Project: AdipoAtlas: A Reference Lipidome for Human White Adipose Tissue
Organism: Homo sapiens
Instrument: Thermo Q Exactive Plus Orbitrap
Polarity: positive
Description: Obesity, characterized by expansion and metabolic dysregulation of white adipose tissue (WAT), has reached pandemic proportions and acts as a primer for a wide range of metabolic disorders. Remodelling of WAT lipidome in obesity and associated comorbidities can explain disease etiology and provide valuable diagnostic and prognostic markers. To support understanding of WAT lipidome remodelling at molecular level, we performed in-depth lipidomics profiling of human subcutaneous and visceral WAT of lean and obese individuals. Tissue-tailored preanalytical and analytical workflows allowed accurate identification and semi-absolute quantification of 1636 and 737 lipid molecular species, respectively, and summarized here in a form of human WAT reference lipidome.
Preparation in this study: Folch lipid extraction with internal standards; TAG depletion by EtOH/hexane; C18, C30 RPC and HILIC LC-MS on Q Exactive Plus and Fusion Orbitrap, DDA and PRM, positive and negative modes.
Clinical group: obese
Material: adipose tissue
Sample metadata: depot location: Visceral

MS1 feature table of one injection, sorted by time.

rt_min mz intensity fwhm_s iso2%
18.34 1129.955 1.3e6 10 31
18.35 146.980 2.8e6 5 -
18.35 445.970 6.3e5 14 -
18.36 214.095 1.1e6 11 -
18.37 144.982 6.1e6 5 -
18.39 102.092 4.2e6 3 -
18.39 605.454 4.1e6 15 -
18.39 776.558 3.3e6 8 10
18.39 541.483 2.4e6 10 -
18.39 796.621 1.5e6 12 -
18.39 214.095 1.2e6 15 -
18.39 639.575 6.4e5 14 -
18.39 634.540 4.1e6 9 10
18.39 643.529 8.7e5 10 -
18.39 624.236 5.8e5 9 32
18.40 524.540 1.6e6 10 11
18.40 657.467 7.6e5 13 -
18.41 141.000 4.6e6 6 -
18.41 1155.971 2.2e6 10 37
18.41 118.065 2.2e6 30 -
18.41 1182.990 1.8e6 10 12
18.41 184.073 1.5e6 6 -
18.41 838.632 8.4e5 17 -
18.41 610.566 7.8e5 8 -
18.42 665.511 2.6e6 14 -
18.42 594.517 2.3e6 10 -
18.42 286.245 1.7e6 9 -
18.42 103.956 1.1e6 47 -
18.42 171.149 9.6e5 283 -
18.42 610.513 8.5e5 3 -
18.43 592.490 6.9e5 11 -
18.43 758.605 6.0e5 9 -
18.45 686.571 2.0e6 10 -
18.45 214.084 1.2e6 10 -
18.46 1181.986 2.2e6 10 -
18.46 638.572 1.3e6 12 -
18.46 1208.002 1.0e6 19 -
18.46 797.652 8.2e5 20 -
18.47 141.000 4.5e6 3 -
18.47 666.514 1.3e6 15 -
18.47 610.514 8.0e5 5 -
18.49 683.482 8.1e5 12 -
18.50 149.023 2.0e6 16 -
18.50 105.954 6.1e5 9 -
18.51 184.073 1.5e6 2 -
18.51 223.096 1.3e6 22 -
18.51 550.556 6.2e6 10 -
18.51 745.619 3.2e6 16 12
18.51 772.611 1.5e6 8 -
18.51 800.616 1.3e6 37 -
18.51 820.621 1.1e6 20 -
18.51 691.527 8.1e5 12 -
18.52 632.473 1.8e6 29 -
18.52 1209.005 8.2e5 22 -
18.54 141.000 4.6e6 5 -
18.54 835.601 1.3e6 9 -
18.54 232.119 8.8e5 46 -
18.55 177.055 2.2e6 24 -
18.55 214.084 1.5e6 10 -
18.55 215.096 6.6e5 16 -
18.57 766.571 5.0e6 10 9
18.57 814.622 4.1e6 14 -
18.57 834.597 2.6e6 9 -
18.58 631.469 4.5e6 30 -
18.58 740.556 2.2e6 9 -
18.58 816.587 9.7e5 8 -
18.58 796.583 7.6e5 9 -
18.58 616.529 6.0e5 10 -
18.59 141.000 4.0e6 3 -
18.59 149.023 2.0e6 13 -
18.59 214.084 1.5e6 12 -
18.61 724.524 1.4e6 13 18
18.62 729.562 2.5e6 11 -
18.63 770.569 2.0e6 11 13
18.64 821.624 6.6e5 16 -
18.65 728.558 5.2e6 11 -
18.65 664.587 1.3e6 12 -
18.65 771.635 1.1e6 13 -
18.65 1234.018 8.3e5 11 41
18.65 636.528 7.8e5 10 -
18.65 618.505 7.2e5 26 -
18.66 593.514 5.2e6 25 -
18.66 636.583 8.9e5 6 -
18.66 621.536 6.0e5 10 -
18.67 214.094 8.4e5 4 -
18.67 160.023 7.3e5 21 -
18.67 676.527 6.6e5 10 -
18.68 665.591 5.9e5 11 -
18.69 214.095 1.4e6 9 -
18.69 263.237 1.2e6 10 -
18.69 610.566 1.0e6 7 -
18.69 644.521 8.7e5 11 -
18.70 617.502 4.3e6 27 -
18.70 657.485 3.9e6 16 -
18.70 620.533 3.1e6 10 -
18.70 537.488 1.8e6 12 -
18.70 159.011 2.1e6 40 -
18.72 643.518 3.9e6 14 -
18.72 572.525 2.0e6 16 -
18.75 102.092 3.2e6 9 -
18.75 774.540 3.2e6 10 -
18.75 658.488 1.7e6 17 -
18.75 538.491 7.1e5 12 -
18.76 778.574 2.2e6 12 -
18.76 722.596 1.9e6 18 -
18.76 184.073 1.2e6 4 -
18.76 822.637 1.1e6 25 -
18.77 223.096 1.2e6 12 -
18.77 125.986 9.4e5 46 -
18.78 159.030 1.2e6 40 -
18.80 102.092 2.1e6 3 -
18.80 114.092 1.3e6 2 -
18.81 141.000 4.8e6 16 -
18.82 214.095 1.0e6 8 -
18.83 566.551 2.5e6 11 -
18.83 114.092 1.5e6 3 -
18.83 184.073 1.3e6 6 -
18.83 743.576 9.4e5 19 -
18.83 798.628 5.7e5 6 -
18.84 214.084 1.5e6 16 -
18.84 758.221 8.5e5 10 47
18.84 801.619 7.2e5 19 -
18.85 796.621 5.2e6 17 -
18.85 768.588 3.1e6 17 -
18.85 177.055 2.6e6 19 -
18.85 792.587 2.5e6 14 -
18.85 742.572 2.2e6 19 -
18.85 103.956 1.0e6 6 -
18.85 548.540 9.5e5 12 -
18.85 567.554 9.2e5 11 -
18.85 589.536 7.5e5 9 -
18.86 146.980 3.3e6 59 -
18.87 226.951 6.9e5 20 -
18.88 159.030 9.3e5 3 -
18.89 588.532 1.8e6 9 -
18.90 214.095 1.3e6 7 -
18.90 223.096 1.2e6 7 -
18.90 793.591 1.1e6 15 -
18.90 818.603 7.6e5 15 -
18.90 149.023 2.3e6 10 -
18.90 114.092 1.6e6 9 -
18.92 159.011 1.9e6 3 -
18.92 839.635 1.2e6 13 9
18.93 158.154 8.5e5 36 -
18.94 141.000 4.9e6 37 -
18.94 102.092 3.4e6 4 -
18.94 214.084 1.4e6 11 -
18.95 750.540 2.2e6 11 7
18.96 838.631 2.4e6 14 -
18.96 121.122 8.3e5 119 -
18.96 796.584 8.0e5 10 -
18.96 667.527 2.2e6 10 13
18.96 662.571 2.1e6 11 10
18.96 184.073 1.4e6 7 -
18.96 798.637 1.0e6 16 -
18.96 570.547 6.4e5 8 -
18.97 666.579 8.0e5 8 16
18.97 538.491 5.9e5 11 -
18.98 603.496 5.3e6 10 8
18.98 563.503 3.2e6 10 -
18.98 629.511 3.1e6 9 -
18.98 592.566 1.7e6 9 -
18.98 614.548 1.6e6 9 10
18.98 605.584 1.1e6 9 -
18.98 619.470 9.0e5 10 -
18.98 574.555 6.8e5 5 -
18.98 644.597 6.0e5 9 -
18.99 598.540 5.2e6 11 9
18.99 577.480 1.7e6 12 -
18.99 103.956 1.0e6 21 -
19.00 537.488 1.5e6 12 -
19.00 160.023 6.1e5 3 -
19.01 102.092 4.3e6 3 -
19.01 564.506 1.2e6 10 -
19.02 625.559 1.5e6 12 -
19.02 159.011 2.1e6 5 -
19.02 214.095 1.2e6 13 -
19.02 630.514 1.1e6 9 -
19.04 624.556 3.3e6 12 -
19.05 589.519 1.3e6 10 -
19.05 901.637 7.5e5 13 20
19.06 214.084 1.5e6 16 -
19.06 836.613 7.3e5 12 -
19.07 184.073 2.5e6 4 -
19.08 815.635 2.6e6 25 8
19.08 591.496 1.8e6 11 -
19.08 299.258 9.9e5 14 -
19.09 942.694 1.0e6 10 33
19.09 159.011 1.9e6 3 -
19.10 184.073 2.0e6 2 -
19.14 223.096 1.3e6 20 -
19.15 814.631 5.4e6 31 -
19.15 184.073 3.4e6 14 -
19.15 849.606 7.5e5 8 17
19.15 758.605 1.2e6 24 -
19.15 796.108 8.8e5 10 -
19.17 159.011 2.0e6 5 -
19.17 159.030 8.7e5 4 -
19.17 797.592 6.5e5 20 -
19.18 214.095 1.3e6 24 -
